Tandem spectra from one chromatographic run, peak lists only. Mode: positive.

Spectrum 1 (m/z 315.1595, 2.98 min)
dominant:
315.1552
intermediate:
293.1453
minor:
105.0692,107.0384,129.0548,131.0675,152.0402,152.0574,189.0185,189.0437,216.0936,223.0309,230.0430,232.1294,233.0722,251.0950,260.1202,281.0636,284.1404,287.1479,298.8793,307.1822

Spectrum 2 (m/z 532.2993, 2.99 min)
dominant:
103.0371,532.2964
intermediate:
104.0407,119.0709,147.0679,246.1588,367.2039,390.3527,411.2289,439.2500,469.2700,474.8202
minor:
191.0859,271.0169,327.1946,355.4099,440.2603,452.8170,477.9536,496.9559,501.1718,530.3465

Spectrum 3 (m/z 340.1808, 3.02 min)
dominant:
340.1788
minor:
135.0502,173.0821,177.1115,188.1061,219.0779,222.1281,227.0671,232.1283,232.8579,233.1400,243.2692,263.1066,288.0089,297.1000,316.6601,317.1508,321.3879,328.1992,337.6648,338.1711,338.6791

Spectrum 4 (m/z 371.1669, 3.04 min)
dominant:
251.0800,277.0977,348.1612,348.6607
intermediate:
134.1086,173.0808,175.1583,203.0663,207.0573,231.0449,231.0807,233.0722,240.0891,270.9090,303.0667,314.9500,321.1223,330.0110,337.6637,338.1767,339.1816,369.3005

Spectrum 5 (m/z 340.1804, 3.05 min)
dominant:
340.1822
intermediate:
109.0652,115.0327,133.0850,166.0444,181.0523,190.0406,193.0656,227.0290,233.0562,241.0381,243.0529,248.9384,266.1669,266.2030,276.9102,301.0758,310.1015,319.1226,327.0964
minor:
156.0737,321.2200

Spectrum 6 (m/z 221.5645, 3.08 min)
dominant:
150.0349,174.0347,178.0532,192.0413
intermediate:
133.0839,171.0359,176.0665,184.9647,202.0779,205.1062,207.0750
minor:
169.0436

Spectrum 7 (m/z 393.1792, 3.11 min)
dominant:
295.1079,370.1765,370.6679
intermediate:
120.0803,159.0886,189.0459,199.1820,207.0495,213.1826,215.0651,234.0780,245.0915,251.0067,251.0843,271.1859,303.1058,356.8404,356.9123,359.1768,359.6839,365.1256,391.1772

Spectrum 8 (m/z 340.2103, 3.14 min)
dominant:
143.0818,177.1155,227.0531,231.8982,232.0836,237.0229,242.9241,320.0815,329.0884,329.8849
intermediate:
177.0376,191.0550,205.1221,229.1610,251.0692,268.1142,298.8886,301.2046,311.8906
minor:
221.2581,251.2251

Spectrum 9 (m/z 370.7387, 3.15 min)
dominant:
89.0593,133.0867,177.1122
intermediate:
166.0948,221.1392,283.1747,362.2237
minor:
131.0729,144.0802,175.1002,178.1168,188.1035,197.1173,199.1249,222.1376,232.1331,239.1479,243.1507,340.2133

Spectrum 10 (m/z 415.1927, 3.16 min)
dominant:
277.0959,381.1937,392.1862,392.6899
intermediate:
163.0246,207.0478,233.0713,251.0825,370.6785,381.7036,382.1977,384.2045
minor:
189.0444,216.9024,321.1161,326.1454,370.1798,376.2604,383.1929,393.1872,394.1808,394.7111

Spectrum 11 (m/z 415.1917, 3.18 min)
dominant:
89.0612,101.0742,118.0934,143.1119,157.0850,181.0499,190.0450,275.1055,296.1232,327.9905,331.3539,331.8303,333.8563,334.1747,336.1631,370.1687,370.6729,381.6911,384.7373,392.1848,392.6913,400.2049

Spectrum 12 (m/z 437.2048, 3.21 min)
dominant:
403.2117,414.2012,414.7008
intermediate:
189.0443,233.0692,251.0806,277.0979,403.7106,415.2042
minor:
207.0545,259.0863,278.1069,392.1872,404.2083,406.2135,419.2253

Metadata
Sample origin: Homo sapiens
Acquired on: maXis
Study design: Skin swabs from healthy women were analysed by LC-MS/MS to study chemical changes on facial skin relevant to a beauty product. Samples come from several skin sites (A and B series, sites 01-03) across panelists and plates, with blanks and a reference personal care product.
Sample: material: facial skin swab; method: C18 reverse phase, ESI positive, maXis; clinical group: healthy; extract: ethanol-water 1:1
Project: Shiseido skin samples
Tags: skin, beauty products
